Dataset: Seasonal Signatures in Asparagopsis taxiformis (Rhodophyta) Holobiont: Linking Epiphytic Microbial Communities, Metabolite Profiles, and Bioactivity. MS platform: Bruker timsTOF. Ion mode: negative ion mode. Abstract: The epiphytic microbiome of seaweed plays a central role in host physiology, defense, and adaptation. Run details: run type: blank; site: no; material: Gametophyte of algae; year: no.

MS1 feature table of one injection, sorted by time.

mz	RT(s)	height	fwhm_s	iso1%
376.8682	677	1.7e3	10	-
576.8049	678	1.8e3	32	-
564.7924	679	2.4e3	48	-
425.8483	679	2.1e3	40	-
450.8372	682	2.0e3	41	-
184.9683	682	1.9e3	48	-
500.8161	682	1.7e3	55	-
396.8619	684	2.2e3	38	-
291.8963	684	1.9e3	36	-
311.8934	684	1.6e3	42	-
393.8579	684	1.5e3	26	-
446.8396	685	1.7e3	22	-
272.8839	685	1.5e3	36	-
449.8446	686	1.7e3	22	-
458.8282	688	2.4e3	82	-
142.9963	688	1.8e3	119	-
376.8659	688	1.7e3	14	-
436.8434	689	3.0e3	49	-
330.8801	690	2.4e3	115	-
370.8730	692	3.3e3	94	-
476.8365	693	1.9e3	38	-
158.9444	694	1.9e3	81	-
304.9013	697	2.0e3	46	-
426.8413	697	1.6e3	34	-
224.9162	698	3.5e3	82	-
264.9089	698	3.3e3	94	-
376.8662	698	1.6e3	5	-
452.8149	699	1.7e3	92	-
198.9367	700	1.6e3	25	-
176.9362	712	1.7e3	25	-
260.8925	713	1.9e3	32	-
217.0034	730	1.9e3	85	-
434.8458	730	1.9e3	20	-
304.9017	736	1.6e3	34	-
375.8699	749	1.7e3	11	-
346.8488	754	1.5e3	36	-
344.8783	761	2.7e3	75	-
144.9653	763	2.2e3	89	-
397.8605	769	2.4e3	72	-
239.0781	770	9.3e3	18	23
